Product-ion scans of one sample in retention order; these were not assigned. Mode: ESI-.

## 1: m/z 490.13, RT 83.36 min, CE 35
 ProductMz  rel. int.
    443.31        4.9
    454.20      100.0
    455.09        4.8
    471.66        4.2

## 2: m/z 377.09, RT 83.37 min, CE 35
 ProductMz  rel. int.
    160.98        8.8
    304.28        8.1
    305.16       10.5
    309.34        6.9
    331.08        9.4
    333.15       18.5
    335.29       16.8
    341.15      100.0
    358.53       32.9
    359.27       10.8

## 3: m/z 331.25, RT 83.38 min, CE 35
 ProductMz  rel. int.
    313.35      100.0

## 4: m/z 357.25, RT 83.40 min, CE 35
 ProductMz  rel. int.
    313.14        5.8
    323.38        7.1
    339.35      100.0
    341.37       14.7

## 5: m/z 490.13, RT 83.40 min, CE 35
 ProductMz  rel. int.
    443.26        4.2
    452.57        5.4
    454.19      100.0

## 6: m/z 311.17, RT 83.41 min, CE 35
 ProductMz  rel. int.
    183.00      100.0
    184.01       18.4
    197.07        7.8
    197.91        8.8
    247.29        7.9
    249.27       24.0
    265.59        5.2
    267.24       31.8
    293.25       94.9
    311.21        8.4

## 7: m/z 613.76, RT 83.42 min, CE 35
 ProductMz  rel. int.
    455.30       32.5
    553.56       57.7
    557.23       67.2
    565.13       32.9
    567.10       51.8
    569.59       61.3
    577.72       39.3
    582.16       29.8
    595.17      100.0
    596.04       40.9

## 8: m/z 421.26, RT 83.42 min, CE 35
 ProductMz  rel. int.
    325.47       40.6
    357.33       56.5
    359.51       18.5
    375.17       65.5
    377.10       39.6
    378.30       35.4
    379.34       21.7
    385.18       31.0
    386.13       23.2
    403.21      100.0

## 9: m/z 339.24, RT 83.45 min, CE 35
 ProductMz  rel. int.
    183.02       27.8
    321.26      100.0
    323.26       21.4

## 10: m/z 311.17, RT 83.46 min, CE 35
 ProductMz  rel. int.
    182.93       88.3
    184.01       25.9
    197.09       16.1
    197.93       10.0
    247.24        8.0
    249.21       10.2
    253.36        5.5
    267.19       25.9
    293.24      100.0
    311.25       15.3

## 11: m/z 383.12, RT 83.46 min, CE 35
 ProductMz  rel. int.
    299.23        5.7
    315.23        6.5
    321.31        6.0
    323.13       39.1
    339.37       17.2
    341.20      100.0
    347.16        6.4
    350.95        4.9
    352.45        5.1
    365.18       35.5

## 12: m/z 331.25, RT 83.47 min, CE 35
 ProductMz  rel. int.
    313.28      100.0

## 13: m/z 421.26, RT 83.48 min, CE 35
 ProductMz  rel. int.
    269.14       12.3
    308.11       14.9
    325.37       46.6
    351.19       12.6
    357.32       84.6
    375.18       31.9
    377.20       19.8
    377.92       25.0
    379.19       10.7
    403.11      100.0

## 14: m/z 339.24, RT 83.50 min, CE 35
 ProductMz  rel. int.
    182.95       25.0
    321.34      100.0
    323.34       14.4

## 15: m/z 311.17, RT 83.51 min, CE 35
 ProductMz  rel. int.
    182.99       90.3
    183.95       13.7
    197.16       11.4
    225.13        5.7
    239.04        4.2
    249.28       22.6
    267.30       27.2
    283.42        5.8
    293.30      100.0
    311.36        9.9

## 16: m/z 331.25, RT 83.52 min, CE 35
 ProductMz  rel. int.
    313.26      100.0

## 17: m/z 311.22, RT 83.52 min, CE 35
 ProductMz  rel. int.
    182.98       97.4
    184.00       23.5
    198.11       10.8
    247.26       12.3
    249.38       17.0
    253.37        9.5
    267.25       30.1
    275.05        5.8
    293.24      100.0
    311.30       17.5

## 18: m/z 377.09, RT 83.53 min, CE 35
 ProductMz  rel. int.
    215.12       11.2
    220.94        6.8
    331.13        7.2
    333.49        6.6
    339.10        6.6
    339.90        5.8
    341.13      100.0
    347.03        6.0
    358.38       11.5
    359.17       15.0

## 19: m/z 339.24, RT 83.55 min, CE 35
 ProductMz  rel. int.
    182.94       25.8
    197.12        4.2
    295.19        4.6
    321.28      100.0
    323.28       13.2

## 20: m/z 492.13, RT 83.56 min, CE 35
 ProductMz  rel. int.
    445.68        5.2
    446.78        4.2
    454.32       47.2
    455.25        7.7
    456.33      100.0
    474.07        7.8

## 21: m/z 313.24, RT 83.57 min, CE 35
 ProductMz  rel. int.
    183.21        7.4
    184.96       10.4
    197.19        8.2
    241.21        5.7
    251.35       31.7
    267.33        8.4
    269.16       37.2
    295.17      100.0
    296.04        6.5
    297.14       14.7

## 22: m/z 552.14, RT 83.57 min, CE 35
 ProductMz  rel. int.
    219.80       30.7
    221.91      100.0
    242.07       16.4
    455.13       41.4
    456.40       92.9
    480.21       16.3
    506.93       32.0
    515.86       74.8
    533.57       55.2
    534.60       16.8

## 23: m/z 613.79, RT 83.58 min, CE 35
 ProductMz  rel. int.
    454.23       45.4
    485.47       59.3
    505.78       73.2
    515.50       32.5
    554.16       35.7
    571.21       30.1
    577.16       51.0
    583.42       70.8
    593.38       35.6
    595.34      100.0

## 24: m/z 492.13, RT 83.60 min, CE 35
 ProductMz  rel. int.
    454.21       49.7
    455.21       15.7
    456.26      100.0
    473.59        4.2

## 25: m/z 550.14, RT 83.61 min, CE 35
 ProductMz  rel. int.
    201.70       13.5
    219.89       40.8
    454.23      100.0
    504.26        7.8
    506.22       18.9
    514.13       44.6
    515.09        7.0
    520.99       19.6
    531.25       11.0
    532.12       11.4

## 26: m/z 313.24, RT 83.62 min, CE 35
 ProductMz  rel. int.
    183.17        5.4
    185.07        6.7
    197.02        6.7
    199.21        5.2
    241.04        6.4
    251.21       25.3
    253.24       10.2
    268.43        4.3
    269.19       29.8
    295.13      100.0

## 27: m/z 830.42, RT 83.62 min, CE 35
 ProductMz  rel. int.
    300.07       20.1
    495.55       44.1
    498.43       18.3
    672.19       18.9
    771.37      100.0
    782.98       47.5
    792.32       18.8
    794.42       27.8
    811.67       53.9
    812.60       79.6

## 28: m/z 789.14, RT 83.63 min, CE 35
 ProductMz  rel. int.
    455.38       16.3
    456.27       51.9
    457.29       36.8
    458.30      100.0
    689.58       24.5
    741.49       20.5
    752.66       31.3
    765.62       17.5
    770.25       47.5
    771.14       38.6

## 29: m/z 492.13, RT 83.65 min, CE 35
 ProductMz  rel. int.
    445.36        4.5
    454.20       33.0
    455.18       11.9
    456.22      100.0
    457.24        4.4
    473.83        7.8

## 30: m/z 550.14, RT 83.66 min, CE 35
 ProductMz  rel. int.
    201.85       11.5
    219.95       62.9
    431.11        4.4
    454.23      100.0
    505.49        5.8
    506.28        9.5
    514.35       38.5
    531.93       21.2

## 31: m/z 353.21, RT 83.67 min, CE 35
 ProductMz  rel. int.
    259.38        4.5
    309.11        4.1
    317.20        5.5
    318.02        4.5
    335.34      100.0
    336.48        4.4
    337.35       19.3

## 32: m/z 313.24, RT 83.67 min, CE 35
 ProductMz  rel. int.
    183.17        8.9
    185.04        7.3
    197.06        6.7
    199.11        8.0
    251.28       25.5
    253.20        7.4
    267.27       10.9
    269.24       24.5
    295.25      100.0
    297.28        6.6

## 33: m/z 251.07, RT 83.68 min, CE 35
 ProductMz  rel. int.
    113.00       48.4
    160.96       35.6
    179.15       29.2
    195.10       52.7
    207.06       51.2
    209.24       76.5
    214.95       64.3
    223.05       68.1
    233.08       93.8
    250.96      100.0

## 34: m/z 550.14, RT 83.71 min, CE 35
 ProductMz  rel. int.
    201.81       28.4
    219.85       66.4
    446.35        9.3
    454.28      100.0
    484.27        8.7
    504.35       12.2
    513.76       28.9
    514.43       25.1
    531.77       50.3
    532.59        8.2

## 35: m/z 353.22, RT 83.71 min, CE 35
 ProductMz  rel. int.
    259.27       12.8
    307.13        5.4
    309.26       11.5
    335.29      100.0
    337.23       19.0

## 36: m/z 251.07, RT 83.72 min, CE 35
 ProductMz  rel. int.
     97.03       24.6
    112.88       44.4
    191.10       20.1
    195.14       44.6
    207.16       21.3
    209.39       71.5
    214.97       23.2
    221.98       14.1
    233.16       20.8
    251.23      100.0

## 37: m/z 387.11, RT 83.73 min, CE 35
 ProductMz  rel. int.
    229.16        4.3
    299.16        5.8
    341.07      100.0
    343.14        4.2
    345.04        6.8
    351.34        4.2
    368.27       13.0
    369.25       20.0
    371.46       10.2

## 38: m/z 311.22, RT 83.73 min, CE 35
 ProductMz  rel. int.
    183.05      100.0
    183.99       17.7
    197.05        5.6
    198.05        6.8
    239.25        5.6
    247.08        8.4
    249.31       12.9
    267.23       26.0
    293.21       71.7
    311.27       13.7

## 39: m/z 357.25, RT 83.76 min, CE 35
 ProductMz  rel. int.
    323.27       10.2
    339.30      100.0
    341.41       10.5

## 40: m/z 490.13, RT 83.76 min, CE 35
 ProductMz  rel. int.
    328.16        4.3
    446.04        4.7
    454.29      100.0
    472.59        9.5
    475.07        4.5

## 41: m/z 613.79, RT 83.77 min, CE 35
 ProductMz  rel. int.
    297.87       48.4
    471.71       44.6
    475.24       53.0
    538.31       50.2
    570.24      100.0
    578.03       49.6
    586.43       45.4
    591.37       50.8
    595.19       90.9
    596.25       74.5

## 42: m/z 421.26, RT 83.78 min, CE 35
 ProductMz  rel. int.
    309.61       19.7
    343.40       23.1
    357.41       40.8
    359.26       27.7
    375.19       64.5
    384.48       41.1
    385.30       27.4
    389.35       31.6
    403.20      100.0
    404.08       36.3

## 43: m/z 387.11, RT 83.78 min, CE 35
 ProductMz  rel. int.
    325.21        5.2
    341.21      100.0
    350.87        4.1
    353.33        4.0
    368.32       17.2
    369.35       25.5
    371.27       14.8

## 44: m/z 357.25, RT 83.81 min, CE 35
 ProductMz  rel. int.
    299.24        4.0
    323.23        9.3
    339.25      100.0
    341.31       12.5

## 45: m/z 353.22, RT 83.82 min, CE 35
 ProductMz  rel. int.
    259.23       12.0
    306.99        4.2
    309.41       10.0
    316.44        6.2
    335.26      100.0
    337.18        9.1

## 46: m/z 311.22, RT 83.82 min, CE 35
 ProductMz  rel. int.
    170.00        7.7
    183.09       99.0
    184.03       22.6
    197.14        9.7
    247.31        7.7
    249.04        9.6
    253.13        4.7
    267.27       24.9
    293.23      100.0
    311.35       11.3

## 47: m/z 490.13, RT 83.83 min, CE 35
 ProductMz  rel. int.
    443.38        5.5
    453.59        4.5
    454.22      100.0
    471.54        4.7

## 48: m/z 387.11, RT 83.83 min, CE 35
 ProductMz  rel. int.
    291.25        4.0
    298.70        4.1
    312.49        4.4
    323.31        4.6
    341.11      100.0
    351.09       10.6
    369.17       24.0
    370.13        4.9
    371.29       11.6

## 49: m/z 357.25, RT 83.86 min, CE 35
 ProductMz  rel. int.
    215.14        6.2
    229.00        4.3
    241.15        4.0
    243.18        5.6
    257.25        5.3
    285.26        6.1
    313.15       10.4
    323.32       18.4
    339.23      100.0
    341.32       22.4

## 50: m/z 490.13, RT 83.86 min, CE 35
 ProductMz  rel. int.
    454.20      100.0

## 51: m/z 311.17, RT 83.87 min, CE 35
 ProductMz  rel. int.
    183.04      100.0
    183.97       23.4
    197.18        8.9
    249.22       24.4
    253.24        9.7
    267.30       27.7
    283.39        7.7
    293.18       84.3
    293.85       10.2
    311.32       12.7

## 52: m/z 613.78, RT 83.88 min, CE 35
 ProductMz  rel. int.
    338.95       28.0
    463.03       69.1
    500.59       52.3
    555.67       25.0
    567.27       97.4
    568.38       72.3
    569.59       30.3
    577.85       41.3
    590.19       48.0
    595.62      100.0

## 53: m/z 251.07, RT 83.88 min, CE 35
 ProductMz  rel. int.
    155.25       25.2
    160.99       40.4
    195.25       37.8
    207.02       43.5
    208.19       20.0
    209.31       31.4
    214.84       24.4
    232.06       26.3
    233.16      100.0
    251.17       38.8

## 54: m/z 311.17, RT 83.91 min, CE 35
 ProductMz  rel. int.
    169.98        5.5
    182.99      100.0
    184.11       13.0
    197.11        9.8
    240.06        8.9
    249.31       14.1
    267.18       25.1
    269.06        7.4
    293.34       74.4
    311.23       13.7

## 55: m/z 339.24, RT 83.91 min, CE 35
 ProductMz  rel. int.
    183.08       36.8
    271.38        4.7
    275.23        7.2
    321.28      100.0
    323.26       13.5

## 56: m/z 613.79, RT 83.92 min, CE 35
 ProductMz  rel. int.
    311.63       75.6
    344.96       42.6
    441.12       44.6
    453.32       46.4
    555.06       85.0
    567.29      100.0
    568.19       76.7
    583.51       47.0
    595.01       61.2
    595.73       44.6

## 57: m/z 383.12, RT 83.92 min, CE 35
 ProductMz  rel. int.
    303.26       16.8
    321.28        7.6
    323.20       30.2
    337.27        7.2
    339.19        9.8
    341.16      100.0
    347.32        5.7
    354.50        8.2
    364.68        9.1
    365.46       15.7

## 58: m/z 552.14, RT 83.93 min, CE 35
 ProductMz  rel. int.
    221.36       22.1
    221.98       39.2
    455.30       37.2
    456.26      100.0
    506.37       21.2
    507.24       21.9
    508.47       25.1
    516.15       33.7
    533.38       36.4
    534.23       33.6

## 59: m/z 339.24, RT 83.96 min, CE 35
 ProductMz  rel. int.
    183.05       19.5
    184.00        4.3
    295.11       10.8
    321.25      100.0
    323.32       17.2

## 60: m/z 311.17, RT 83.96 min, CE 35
 ProductMz  rel. int.
    183.00      100.0
    184.01        9.6
    197.06       11.6
    247.15        7.9
    249.19       22.9
    253.22        6.7
    267.33       16.6
    269.16        6.7
    293.18       89.4
    311.20       25.2

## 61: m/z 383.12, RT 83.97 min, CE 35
 ProductMz  rel. int.
    179.11        4.1
    267.79        4.5
    303.39       30.4
    323.22       40.2
    337.07       14.2
    339.11       10.9
    341.25      100.0
    347.21        6.6
    364.24        7.8
    365.33       34.0

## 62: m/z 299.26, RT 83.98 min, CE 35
 ProductMz  rel. int.
    237.17       29.1
    239.08       15.5
    253.38       64.5
    254.17       13.6
    255.14       49.5
    262.00       17.1
    263.00       20.6
    263.96       14.2
    281.21      100.0
    283.11       36.0

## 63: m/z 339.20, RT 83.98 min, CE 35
 ProductMz  rel. int.
    183.07       30.3
    293.19        4.5
    295.02       16.2
    321.29      100.0
    323.30       15.4

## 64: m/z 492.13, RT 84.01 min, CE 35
 ProductMz  rel. int.
    445.37        6.2
    447.32        5.2
    454.20       65.2
    455.30       20.0
    456.31      100.0
    473.30        4.4
    474.34        5.1

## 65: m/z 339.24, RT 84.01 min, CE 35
 ProductMz  rel. int.
    182.95       20.2
    184.10        6.1
    292.92        4.5
    295.11       16.6
    311.38        4.4
    321.29      100.0
    323.37       17.9
    339.44        4.6

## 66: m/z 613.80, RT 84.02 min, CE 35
 ProductMz  rel. int.
    526.38       81.4
    527.30       70.7
    545.05      100.0
    567.37       65.7
    568.37       54.0
    571.76       81.4
    577.25       73.6
    577.96       41.3
    595.01       65.4
    596.30       40.5

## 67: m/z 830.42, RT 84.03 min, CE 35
 ProductMz  rel. int.
    286.06       27.1
    442.86       33.9
    475.50       48.8
    732.23       47.0
    742.15       82.9
    785.65       36.8
    794.47      100.0
    812.21       52.1
    813.06       35.3
    827.71       34.5

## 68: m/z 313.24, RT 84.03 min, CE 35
 ProductMz  rel. int.
    183.15       12.7
    197.17       18.9
    199.24       15.4
    251.24       27.6
    253.13        9.1
    267.23       13.0
    269.22       21.5
    277.29        7.3
    295.20      100.0
    297.05       11.0

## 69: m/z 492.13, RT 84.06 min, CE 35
 ProductMz  rel. int.
    445.27        4.3
    446.20        4.4
    454.19       44.4
    455.23       13.0
    456.31      100.0

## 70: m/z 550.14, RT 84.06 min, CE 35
 ProductMz  rel. int.
    201.94        9.8
    219.82       67.8
    454.19      100.0
    491.82        6.1
    503.99       23.7
    506.17       10.2
    513.36       18.4
    514.32       39.2
    520.45       10.3
    535.31        7.8

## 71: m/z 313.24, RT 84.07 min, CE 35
 ProductMz  rel. int.
    183.01        7.6
    185.07       10.8
    185.99        6.9
    197.22        7.4
    199.16       10.4
    251.24       18.4
    253.26        6.9
    267.28       10.5
    269.17       24.6
    295.07      100.0

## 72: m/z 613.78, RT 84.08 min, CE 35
 ProductMz  rel. int.
    332.99       43.6
    516.96       34.4
    553.36       61.3
    567.99       34.0
    569.58       49.5
    576.17       43.3
    590.88       53.9
    594.87       36.0
    595.69      100.0
    596.39       46.7

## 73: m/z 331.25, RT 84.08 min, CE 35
 ProductMz  rel. int.
    114.94        7.1
    259.12        7.8
    271.29       12.8
    272.01        6.2
    285.03        6.3
    286.99       39.1
    288.08       12.0
    295.16       13.9
    313.21      100.0
    316.24        8.9

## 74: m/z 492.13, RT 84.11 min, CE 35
 ProductMz  rel. int.
    445.42        5.0
    454.18       42.0
    455.29       16.7
    456.32      100.0
    457.44        4.0
    474.59        8.7

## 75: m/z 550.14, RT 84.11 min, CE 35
 ProductMz  rel. int.
    201.96       13.5
    219.94       48.0
    454.33      100.0
    501.36        4.3
    504.78       14.2
    505.64        4.5
    514.40       24.6
    520.93        5.9
    526.31        7.5
    531.61        9.9

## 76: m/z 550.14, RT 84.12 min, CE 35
 ProductMz  rel. int.
    219.94       20.6
    221.92       69.0
    455.22       20.9
    456.22      100.0
    506.18       31.4
    507.72       14.3
    514.15       14.6
    516.30       23.7
    533.34       16.1
    534.43       24.9

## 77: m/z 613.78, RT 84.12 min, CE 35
 ProductMz  rel. int.
    483.39       39.5
    566.04       38.5
    567.15       41.8
    567.89       29.1
    569.37       40.9
    574.60       33.0
    577.69       34.3
    593.63       39.8
    595.36      100.0
    604.69       36.5

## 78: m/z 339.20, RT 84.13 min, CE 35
 ProductMz  rel. int.
    183.06       26.3
    295.22        7.1
    321.28      100.0
    323.22       19.5

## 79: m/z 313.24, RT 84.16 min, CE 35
 ProductMz  rel. int.
    184.94       15.6
    197.22       14.6
    199.06        7.5
    251.31       34.4
    253.32       11.9
    267.23       13.2
    269.21       19.4
    277.38        5.2
    295.26      100.0
    297.22        7.5

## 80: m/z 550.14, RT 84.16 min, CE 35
 ProductMz  rel. int.
    201.92        9.7
    219.87       46.8
    318.33        6.8
    454.21      100.0
    461.45        6.4
    476.93        9.5
    504.14        7.8
    506.27       19.8
    514.20       49.6
    533.60        8.3

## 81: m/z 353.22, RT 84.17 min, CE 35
 ProductMz  rel. int.
    259.29        9.6
    309.47        6.1
    315.77        5.1
    317.33        5.4
    335.29      100.0
    336.25        6.6
    337.26        7.7

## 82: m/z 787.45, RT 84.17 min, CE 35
 ProductMz  rel. int.
    455.49       41.2
    456.28      100.0
    457.29       25.1
    503.62       12.1
    627.42       15.8
    643.36        8.4
    741.36        9.9
    749.54        8.7
    751.61       10.6
    769.81        8.6

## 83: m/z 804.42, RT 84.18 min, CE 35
 ProductMz  rel. int.
    283.45       44.8
    321.93       17.5
    480.51       96.7
    522.24       33.3
    564.69       14.9
    606.61       26.9
    624.32      100.0
    754.20       20.3
    758.32       51.2
    786.38       46.4

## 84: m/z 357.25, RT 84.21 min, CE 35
 ProductMz  rel. int.
    323.31        8.5
    339.34      100.0
    341.29       12.0

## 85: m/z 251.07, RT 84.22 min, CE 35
 ProductMz  rel. int.
    112.88       46.5
    160.92       37.4
    191.18       40.6
    195.20       34.7
    207.40       59.9
    209.22       65.2
    214.93       83.7
    232.38       35.6
    233.09      100.0
    251.03       79.2

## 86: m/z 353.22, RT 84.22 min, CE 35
 ProductMz  rel. int.
    259.31       19.1
    293.20        4.4
    307.24       10.5
    308.85        4.2
    309.66        5.4
    335.30      100.0
    336.28        4.1
    337.29       20.9

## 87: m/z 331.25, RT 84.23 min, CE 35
 ProductMz  rel. int.
    212.98        5.2
    267.25        8.9
    268.32       14.9
    269.09        6.7
    273.27       11.4
    285.28       11.2
    287.20       15.7
    312.16        5.5
    313.25      100.0
    314.38        5.9

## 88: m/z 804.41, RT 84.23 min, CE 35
 ProductMz  rel. int.
    283.35       28.5
    472.48       22.2
    480.13       42.3
    606.62       14.2
    624.43       32.5
    742.65       15.4
    743.85       13.7
    758.53      100.0
    771.48       10.5
    786.09       12.7

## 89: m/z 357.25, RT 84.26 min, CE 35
 ProductMz  rel. int.
    313.19        4.4
    323.30       18.1
    339.38      100.0
    341.35       11.6

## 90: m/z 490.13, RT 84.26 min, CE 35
 ProductMz  rel. int.
    443.39        4.1
    444.32        5.9
    446.87        4.5
    454.16      100.0
    471.66        4.4

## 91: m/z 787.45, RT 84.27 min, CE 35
 ProductMz  rel. int.
    454.06       12.9
    455.32       21.1
    456.33      100.0
    457.30       33.5
    527.22        6.5
    725.89        4.4
    741.14        6.6
    750.50       15.0
    751.56       11.7
    777.79        4.9

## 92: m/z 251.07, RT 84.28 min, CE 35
 ProductMz  rel. int.
    112.88       22.5
    160.90       37.9
    195.42       20.1
    197.00       19.6
    207.12       52.3
    209.25       43.3
    215.04       17.8
    223.01       25.8
    233.04       43.1
    251.22      100.0

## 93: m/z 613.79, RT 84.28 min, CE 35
 ProductMz  rel. int.
    341.21       36.0
    349.22       23.4
    517.31       29.2
    518.69       37.6
    568.35       60.0
    575.34       47.0
    578.28       29.6
    595.31      100.0
    596.57       50.0
    607.00       23.6

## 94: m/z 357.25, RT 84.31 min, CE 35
 ProductMz  rel. int.
    285.29        7.2
    313.23        5.9
    323.23       14.9
    339.25      100.0
    341.31        9.9

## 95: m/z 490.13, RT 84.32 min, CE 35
 ProductMz  rel. int.
    444.17        6.3
    454.19      100.0
    471.38        5.4

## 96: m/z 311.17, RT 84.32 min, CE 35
 ProductMz  rel. int.
    170.14        5.7
    182.95      100.0
    183.96       13.8
    197.09        9.2
    198.13        7.7
    247.18       13.4
    249.26       12.2
    267.35       30.5
    293.23       83.2
    311.27       14.5

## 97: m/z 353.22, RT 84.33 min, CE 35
 ProductMz  rel. int.
    259.29       19.6
    307.03        4.4
    311.34        4.4
    335.25      100.0
    336.45        6.1
    337.37       22.8

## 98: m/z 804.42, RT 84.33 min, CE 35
 ProductMz  rel. int.
    283.15       74.9
    472.42       19.1
    480.26       67.2
    564.68       20.9
    606.53       60.7
    624.43       78.8
    637.59       22.0
    750.21       12.4
    758.38      100.0
    786.15       12.6

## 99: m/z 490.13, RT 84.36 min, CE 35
 ProductMz  rel. int.
    443.27        6.2
    444.37        5.5
    454.21      100.0

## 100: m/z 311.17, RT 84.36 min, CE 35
 ProductMz  rel. int.
    182.98      100.0
    184.00       17.7
    197.10        9.5
    225.28        6.4
    226.16        6.2
    239.04        8.6
    249.32       13.0
    267.24       18.3
    293.31       84.5
    311.33       16.6

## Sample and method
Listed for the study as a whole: food metagenome, blank sample
Mass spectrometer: LTQ-FT (Thermo Fisher Scientific)
Sample: food: Lactic acid bacteria beverages; organism: food metagenome
Dataset: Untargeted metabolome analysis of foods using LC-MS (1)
